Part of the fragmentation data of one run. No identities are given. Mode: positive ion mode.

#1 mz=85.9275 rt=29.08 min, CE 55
54.1334:80 55.9107:84 57.3769:100

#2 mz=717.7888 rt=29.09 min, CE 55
53.0157:67 76.0993:77 188.1991:80 225.7597:81 281.8096:74 404.9060:84 465.8243:84 474.7497:78 529.5950:87 553.4894:97 589.0545:100

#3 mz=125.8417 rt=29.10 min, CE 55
52.0946:71 53.4593:81 59.4608:83 59.5401:82 61.4473:100 71.5642:77 76.5227:93

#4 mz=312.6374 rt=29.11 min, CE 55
53.0586:77 64.0538:79 65.9697:81 78.1005:100 155.8528:80 158.1355:84

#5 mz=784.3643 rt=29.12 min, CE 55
231.3574:97 302.8655:95 403.4246:99 628.8926:100

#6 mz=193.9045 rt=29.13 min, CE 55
59.0309:80 99.2319:95 141.2541:100 162.6982:94 178.9261:98

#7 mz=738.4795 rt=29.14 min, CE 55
57.2530:71 103.7619:84 106.1264:84 142.6772:94 349.9031:96 461.0795:100

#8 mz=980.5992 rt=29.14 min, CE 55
144.1355:78 211.1867:76 218.2039:76 430.0793:100

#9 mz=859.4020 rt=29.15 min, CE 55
79.9358:83 90.0338:87 91.9874:100 119.1143:85 130.8336:92 345.2230:85

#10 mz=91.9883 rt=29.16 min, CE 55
81.9554:97 82.7477:100

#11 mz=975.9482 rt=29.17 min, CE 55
90.0101:75 91.9861:100 190.8301:84 350.1033:83 459.3118:89

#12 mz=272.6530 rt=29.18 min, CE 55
53.8852:71 73.9924:71 83.5118:90 84.3728:95 91.2312:100 107.6760:79 268.7775:90

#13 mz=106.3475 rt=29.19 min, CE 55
55.3149:98 56.6483:100

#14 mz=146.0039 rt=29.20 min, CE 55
52.3072:70 60.4133:70 60.9617:75 65.5148:84 75.5754:75 108.3309:85 112.5289:100

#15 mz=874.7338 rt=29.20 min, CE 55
179.1614:68 181.8455:60 199.8254:66 221.9597:56 405.9965:63 472.9915:69 615.5262:100

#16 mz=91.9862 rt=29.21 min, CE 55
53.6143:91 58.3571:100 63.1603:93 77.1212:94 85.4263:99

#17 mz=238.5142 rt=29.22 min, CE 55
54.2723:65 97.6646:80 102.1716:82 106.1770:81 145.7774:100 155.8671:82

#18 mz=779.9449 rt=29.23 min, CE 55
85.2940:66 154.7432:71 493.6214:80 585.5409:70 685.5554:83 741.6251:100

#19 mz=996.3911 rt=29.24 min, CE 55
76.7754:66 78.4330:69 84.7149:65 383.2195:81 392.8599:100 472.7751:75

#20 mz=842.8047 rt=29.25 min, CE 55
59.7766:91 66.0788:100 132.0299:92 132.9612:99 146.4375:90 168.4053:95

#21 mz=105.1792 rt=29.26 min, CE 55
63.8310:98 75.9412:100

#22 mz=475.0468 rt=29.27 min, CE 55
87.9750:71 88.9106:75 193.0024:86 226.2162:87 240.1131:90 269.1250:72 284.9427:100 444.3728:78

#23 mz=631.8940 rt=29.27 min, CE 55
64.9029:75 89.1431:99 115.6749:98 137.6495:78 267.6985:86 365.5548:94 366.2296:91 467.9724:100

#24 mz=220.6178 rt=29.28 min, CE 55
58.1478:83 63.3487:73 80.3968:71 85.3815:71 120.3255:82 154.1894:100 185.3515:71

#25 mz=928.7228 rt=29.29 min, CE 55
77.9266:58 181.9324:66 204.0406:67 244.1283:63 333.4021:71 502.5229:78 615.5374:73 806.7939:100

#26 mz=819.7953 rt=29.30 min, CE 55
173.9649:86 242.9245:83 302.0280:92 347.7739:78 447.7857:86 686.0674:88 757.3633:100

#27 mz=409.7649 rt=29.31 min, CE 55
59.9188:70 89.0466:83 239.0348:100 300.9301:89 339.1215:92 342.0916:92 402.8993:90

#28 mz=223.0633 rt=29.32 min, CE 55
51.7409:65 53.8557:71 54.1125:68 57.9169:75 69.6074:78 72.3850:83 91.2090:85 111.6484:100 158.1965:79

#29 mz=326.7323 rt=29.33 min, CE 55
52.3121:84 55.6330:76 58.8208:87 62.0202:100 66.9798:84 70.2064:97 171.0055:93

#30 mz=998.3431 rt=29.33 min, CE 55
77.9836:87 83.8852:90 223.7678:88 674.4207:100

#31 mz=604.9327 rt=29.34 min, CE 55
120.9043:81 201.9377:88 300.0724:98 370.9212:87 424.0348:88 528.9741:87 551.3882:100

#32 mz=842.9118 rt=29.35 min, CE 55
59.9151:86 212.9654:95 308.3475:96 750.2792:100

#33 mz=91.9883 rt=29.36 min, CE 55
51.8177:82 53.5288:77 55.2085:85 56.8012:90 70.3165:100 72.6985:87

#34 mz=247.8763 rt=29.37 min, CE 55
53.1780:73 57.8953:90 61.6404:85 79.1545:89 84.7007:97 99.9600:94 100.7313:91 106.7490:95 120.0366:100 135.6602:93

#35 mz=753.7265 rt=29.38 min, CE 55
70.9395:83 109.9682:100 194.9642:84 224.7384:89

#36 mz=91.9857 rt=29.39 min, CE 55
50.8028:93 51.4339:89 56.9603:92 67.6488:95 75.9086:96 85.7811:100

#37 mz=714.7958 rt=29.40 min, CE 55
50.9791:74 76.8865:84 293.2281:95 469.4967:89 502.9142:93 649.9727:100

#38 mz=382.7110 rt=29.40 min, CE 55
63.0645:100 124.1541:84 124.8796:88 167.8784:95

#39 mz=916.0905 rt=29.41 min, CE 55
69.8833:58 178.0593:72 273.1171:74 294.2445:86 362.0500:100

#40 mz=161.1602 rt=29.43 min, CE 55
55.7123:95 59.2003:94 66.0857:86 71.1647:93 73.9584:99 76.4054:91 147.7166:100

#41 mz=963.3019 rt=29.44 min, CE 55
101.0222:71 216.0787:76 493.2481:78 742.1040:100

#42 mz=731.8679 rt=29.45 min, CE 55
106.7146:75 161.0214:79 181.1582:100 204.3620:82 611.6305:93

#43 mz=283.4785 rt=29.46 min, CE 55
59.8969:71 60.1252:68 60.4958:73 62.5985:82 65.3269:72 79.3675:88 108.2516:100 230.5937:91

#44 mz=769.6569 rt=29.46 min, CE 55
94.0080:65 94.0234:68 113.0516:63 126.8642:62 422.3716:100

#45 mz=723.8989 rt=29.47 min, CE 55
122.9594:93 195.7693:99 227.2296:96 262.7713:100

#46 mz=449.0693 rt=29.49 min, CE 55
56.9398:77 104.1019:100 276.6927:86 319.3424:84

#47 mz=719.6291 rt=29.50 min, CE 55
60.0886:78 81.0114:76 162.9103:100 223.8829:92 533.6927:100

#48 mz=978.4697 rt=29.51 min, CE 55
130.9644:71 167.8408:77 209.1933:87 409.0398:100 414.1624:73 459.6599:92 565.0727:79 604.9842:87 909.3984:77

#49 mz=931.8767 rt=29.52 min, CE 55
71.5343:80 80.3645:73 89.8024:74 91.5492:73 109.5855:90 127.3615:81 147.0121:79 222.6171:91 410.1927:100

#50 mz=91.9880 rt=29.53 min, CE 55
54.2760:70 68.9909:76 78.8568:69 79.1279:72 81.6979:80 91.9869:100

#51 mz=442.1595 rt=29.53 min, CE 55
51.8640:71 75.1673:88 76.0067:82 99.1597:96 119.0492:88 119.3491:86 141.6889:100 157.8476:99 251.5086:98

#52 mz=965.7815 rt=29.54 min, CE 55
156.8159:87 262.9038:87 280.7069:100 301.1435:71 356.9063:79 494.0490:90 651.8228:87 848.5365:90

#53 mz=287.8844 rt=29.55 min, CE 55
58.8584:74 59.0372:87 61.8854:75 68.1671:98 115.8302:99 121.3271:96 121.7466:91 159.4095:90 229.2291:100

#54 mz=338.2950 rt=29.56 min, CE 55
53.3750:89 53.5421:80 62.7623:81 65.2637:100 66.1544:99 74.1393:83 77.0506:85 202.0356:96

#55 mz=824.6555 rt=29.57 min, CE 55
70.7829:66 75.1557:80 83.6639:75 106.5591:72 182.3703:76 182.6589:78 221.3300:84 301.8636:91 303.1998:91 625.7339:100

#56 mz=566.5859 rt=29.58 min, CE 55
76.0250:88 145.9093:87 239.9540:100 544.5764:96

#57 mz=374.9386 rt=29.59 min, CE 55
57.0426:100 61.0181:79 61.9580:79 299.8932:94

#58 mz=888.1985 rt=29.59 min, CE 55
132.8847:93 159.1444:90 259.2445:100 365.1905:98

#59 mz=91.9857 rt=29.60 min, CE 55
63.2070:81 66.6539:100 78.8542:86

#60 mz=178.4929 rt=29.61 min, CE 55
58.4142:100 66.7557:75 69.4401:89 72.9169:85 85.9355:80 90.8758:84 100.3165:89 119.5360:86 136.7575:87

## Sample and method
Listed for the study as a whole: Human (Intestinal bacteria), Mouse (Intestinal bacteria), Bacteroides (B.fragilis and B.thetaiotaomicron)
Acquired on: Thermo Q-Exactive HF
Time: 24 h
Treatment: 13C-labelled inulin tracer
Method: Fmoc-derivatization-LC-HRMS
Material: culture medium supernatant
Study: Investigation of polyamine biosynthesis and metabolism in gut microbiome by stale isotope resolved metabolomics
